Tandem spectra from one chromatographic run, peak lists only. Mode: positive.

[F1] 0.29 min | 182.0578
113.965 2
118.066 2
119.048 4
121.066 3
123.043 3
132.858 4
136.041 3
136.075 34
137.018 3
137.081 2
138.083 3
139.028 2
141.955 3
143.008 2
146.006 3
147.043 5
155.007 3
160.023 3
165.017 2
165.053 12
169.005 4
174.021 2
177.983 2
182.058 100

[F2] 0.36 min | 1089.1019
150.091 73
151.092 7
168.101 100
169.105 13

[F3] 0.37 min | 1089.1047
135.068 3
150.091 89
151.094 12
168.101 100
169.103 9
365.106 2

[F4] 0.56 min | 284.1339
85.028 32
91.039 4
98.030 5
99.043 4
122.989 4
127.039 14
135.026 15
143.001 5
145.048 18
152.055 100
153.063 5
154.948 7
160.997 7
161.987 4
162.016 8
163.038 6
163.060 34
180.086 10
180.983 7
185.013 9
191.028 5
201.057 7
216.942 5
231.085 8
235.039 6
243.043 4
248.049 8
249.991 5
251.059 4
252.977 6
253.273 7
255.035 14
261.250 5
262.980 4
267.108 12
282.274 9

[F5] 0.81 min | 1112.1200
148.074 5
160.074 42
161.076 3
191.117 100
192.119 11

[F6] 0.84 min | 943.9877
217.048 7
245.932 6
289.096 7
321.920 5
331.977 5
349.127 6
352.872 7
370.226 4
527.333 7
529.140 5
537.828 12
540.835 7
653.825 4
700.881 7
714.418 5
718.975 4
719.919 8
763.473 7
768.020 5
789.999 7
791.383 3
796.934 7
801.144 6
815.779 4
825.818 6
828.466 3
838.707 6
841.595 5
843.044 7
844.574 7
860.776 5
901.035 4
939.536 3
943.988 100

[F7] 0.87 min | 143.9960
74.937 12
84.908 28
84.959 100
85.058 20
102.013 32
109.027 28
118.968 23
120.981 28
122.017 65
125.984 33
127.033 35
133.988 61
143.996 45

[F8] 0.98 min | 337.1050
113.041 5
127.037 5
147.118 5
155.033 8
157.044 5
186.964 6
203.177 7
217.047 5
223.965 7
237.041 3
239.023 3
274.162 4
276.909 7
277.094 5
283.913 4
287.073 4
289.064 3
291.987 4
295.068 5
297.050 7
302.890 4
313.024 4
317.241 3
317.934 4
320.878 3
330.934 4
335.082 5
335.124 5
337.108 100

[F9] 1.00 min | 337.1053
81.069 5
111.043 6
127.041 4
138.984 3
143.036 4
145.051 8
151.064 2
158.097 3
172.946 4
197.006 5
218.012 3
243.059 3
246.972 4
258.009 5
270.919 3
277.912 4
290.923 4
294.019 4
294.914 7
296.914 3
301.945 4
309.914 3
312.935 6
326.926 3
328.928 3
335.036 3
335.077 3
337.108 100

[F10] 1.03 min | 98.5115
77.997 35
86.003 61
87.004 100

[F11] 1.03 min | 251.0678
121.028 23
128.023 24
142.070 11
153.020 38
156.973 25
158.976 19
170.976 10
180.920 35
184.971 18
186.933 16
205.106 18
218.931 18
226.911 9
232.973 16
234.950 100

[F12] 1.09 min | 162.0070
107.048 53
107.093 92
117.052 47
133.032 44
135.049 72
142.984 92
145.031 50
154.129 100

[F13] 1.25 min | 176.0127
97.003 48
106.991 32
114.968 72
117.028 22
125.004 55
134.983 100
136.991 58
138.032 25
144.064 53
145.024 82
149.058 45
150.013 47
156.942 28
156.965 62
158.002 77
158.971 35
163.016 35
176.012 33

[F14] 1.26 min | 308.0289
85.031 10
95.012 16
125.101 10
153.052 14
164.038 10
168.053 10
173.022 11
177.024 20
183.035 14
192.973 11
207.035 16
219.016 11
229.034 9
237.027 12
244.041 9
249.078 22
253.030 9
256.977 9
264.929 10
265.909 9
267.004 13
268.042 9
271.049 11
271.195 13
274.069 11
275.047 9
279.056 9
282.976 10
285.009 18
285.110 17
286.052 21
291.075 21
295.057 100
296.061 14
303.024 9
305.995 14

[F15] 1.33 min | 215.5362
81.042 13
85.031 10
98.973 21
99.043 10
105.032 100
106.076 8
114.973 6
129.008 5
134.996 8
143.001 18
150.991 14
154.070 4
158.990 7
161.009 31
167.049 9
169.048 8
172.950 6
173.099 10
175.044 8
177.006 17
183.008 12
186.013 5
186.091 9
197.013 7
204.051 14
206.973 9
211.010 22
213.037 7

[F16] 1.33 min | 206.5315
83.049 40
84.051 10
95.048 17
98.973 16
102.968 8
103.133 12
105.033 100
106.038 15
114.969 10
118.062 11
131.039 13
132.044 8
134.995 35
135.946 6
144.076 8
146.061 31
151.113 15
156.978 8
158.996 17
159.091 8
161.040 10
164.032 10
169.001 16
170.061 11
177.001 22
178.049 40
184.975 22
186.018 10
188.073 25
188.971 8
189.024 6

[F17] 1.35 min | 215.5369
83.047 11
84.078 4
95.048 10
98.974 8
105.033 100
116.986 16
118.939 5
119.016 5
125.099 8
130.963 9
132.973 3
158.999 16
161.010 9
163.035 9
173.014 7
177.006 20
193.006 10
194.049 3
194.072 10
195.031 13
206.982 6
211.009 8

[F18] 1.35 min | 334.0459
95.050 3
98.974 3
101.021 2
105.033 100
106.037 7
119.033 3
123.043 7
147.027 4
149.059 15
158.996 3
165.039 4
178.993 3
186.990 3
193.026 3
195.019 3
197.012 8
201.060 3
211.096 2
215.020 2
229.058 2
231.026 3
239.021 3
251.052 3
257.031 4
259.037 2
266.999 7
268.010 3
269.075 3
279.056 6
281.030 2
297.058 18
298.057 4
315.081 2
319.036 3
323.072 2
332.102 5

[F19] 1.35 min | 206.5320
83.048 21
95.050 8
98.979 8
103.075 8
105.034 47
114.972 8
117.034 6
132.043 17
132.985 9
141.068 7
146.052 8
147.001 5
150.996 6
151.968 7
160.036 24
160.094 8
161.005 8
161.106 7
168.997 6
174.992 10
177.007 18
178.050 100
179.056 10
184.966 8
188.070 18
190.990 11
193.002 7

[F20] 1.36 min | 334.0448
85.029 3
101.024 3
105.032 100
106.037 7
123.044 3
147.030 3
149.060 14
157.036 2
177.007 2
186.995 2
197.015 4
201.053 4
215.022 2
230.985 3
248.992 3
251.057 2
267.001 4
285.000 2
297.059 17
298.066 2
299.053 3
309.007 3
319.041 2
332.111 3
334.048 6

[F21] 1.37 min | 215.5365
83.047 6
105.033 100
106.038 17
115.053 9
125.058 11
132.957 23
132.982 8
143.006 10
143.029 12
146.991 10
150.992 7
158.992 17
161.039 9
173.982 12
177.006 6
188.133 7
188.972 8
190.988 6
193.000 20
196.046 10
205.053 9
211.007 5

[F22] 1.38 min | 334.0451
77.037 3
95.049 6
105.033 100
106.038 6
110.973 3
123.043 4
147.029 2
149.060 8
165.037 2
174.996 2
193.002 3
197.011 4
215.026 5
229.038 2
266.999 7
279.052 5
285.017 7
297.059 23
298.063 3
334.047 3

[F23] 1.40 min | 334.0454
74.973 3
101.022 4
105.033 100
106.033 5
109.030 3
123.034 3
129.016 3
130.024 3
130.057 3
149.059 27
161.013 4
162.091 5
175.029 3
177.054 3
186.978 3
197.084 3
198.014 3
198.156 3
211.031 3
215.024 5
217.081 5
233.037 3
236.045 3
238.958 4
243.023 3
267.003 11
269.001 3
277.169 3
279.049 8
285.015 8
296.081 3
297.060 24
298.066 4
305.044 3
309.081 3
322.238 3

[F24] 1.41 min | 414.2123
86.096 4
110.058 4
121.063 19
127.040 5
129.056 4
136.061 63
143.002 4
147.042 8
152.109 11
157.046 4
174.080 7
175.060 6
177.052 28
178.056 5
179.062 6
197.022 4
201.014 4
210.007 4
218.033 6
220.978 5
229.101 4
233.132 4
257.037 4
261.038 7
269.017 7
318.088 5
329.011 4
370.831 4
372.030 4
396.202 5
396.984 4
400.054 4
412.093 33
412.144 26
412.216 6
414.213 100

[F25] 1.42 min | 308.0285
85.028 10
98.980 15
117.075 12
118.068 12
128.987 12
132.953 17
157.027 10
174.967 22
175.118 10
177.056 32
188.972 10
189.040 10
195.062 24
198.026 13
200.066 10
204.076 10
205.001 13
207.054 11
208.996 10
211.010 10
219.024 10
231.068 11
235.027 17
237.093 10
245.111 10
247.128 16
250.062 11
266.999 20
275.088 10
285.015 100
285.047 10
286.954 14
288.131 16
290.107 14
299.074 11
306.106 14

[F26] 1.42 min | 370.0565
105.018 5
105.031 8
117.031 4
127.038 4
133.027 5
145.028 20
146.027 7
148.045 5
149.060 7
152.073 6
162.052 13
177.015 9
177.053 100
177.086 6
180.069 4
187.097 6
189.097 4
203.027 8
205.074 5
208.059 19
215.024 7
216.025 5
217.010 5
219.117 7
220.024 6
227.041 6
232.043 5
241.030 6
248.989 5
267.004 11
271.075 5
327.026 6
329.121 7
343.042 6
353.342 9
360.714 5

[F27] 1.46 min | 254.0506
89.041 2
117.031 8
143.002 6
145.029 29
145.979 3
146.033 5
149.058 3
150.091 2
150.997 3
153.002 2
158.996 3
161.010 3
177.005 7
177.054 100
178.058 4
179.048 2
190.988 2
198.934 2
211.012 9
216.926 3
239.000 3
248.989 9

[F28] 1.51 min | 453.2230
83.048 3
85.025 1
106.034 2
109.028 2
127.038 4
145.044 2
147.048 1
148.076 10
160.074 30
161.081 1
177.054 6
178.087 5
190.085 2
191.073 1
191.115 8
202.087 3
206.045 2
220.099 2
227.091 3
230.117 1
242.117 1
245.108 2
260.983 1
286.104 2
335.191 1
367.039 1
370.999 1
386.159 2
387.004 2
392.174 3
404.167 1
422.190 1
435.221 2
441.015 1
451.149 2
453.221 100

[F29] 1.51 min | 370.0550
117.035 5
134.039 3
145.028 20
149.061 7
150.064 2
158.995 2
177.054 100
178.056 7
215.022 2
267.000 4
272.987 2
291.006 2
309.012 3
327.151 3

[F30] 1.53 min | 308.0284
91.037 7
91.055 8
116.063 7
117.032 10
131.049 5
137.058 6
143.004 7
145.029 37
146.064 8
147.041 9
147.066 5
160.048 6
163.070 6
171.120 6
173.106 5
174.967 15
177.055 100
178.050 6
189.089 6
191.102 5
200.042 9
203.068 5
213.049 7
213.984 6
223.064 8
231.173 7
236.972 7
247.060 6
252.950 6
259.974 7
267.092 5
268.033 6
283.047 6
285.014 12
290.011 6
296.085 6

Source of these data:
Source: Citrus sinensis
Acquired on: maXis 4G
Preparation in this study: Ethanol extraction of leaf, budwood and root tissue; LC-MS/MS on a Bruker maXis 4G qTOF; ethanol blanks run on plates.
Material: Leaf
Extract: ethanol
Strain: Hamlin scion
Data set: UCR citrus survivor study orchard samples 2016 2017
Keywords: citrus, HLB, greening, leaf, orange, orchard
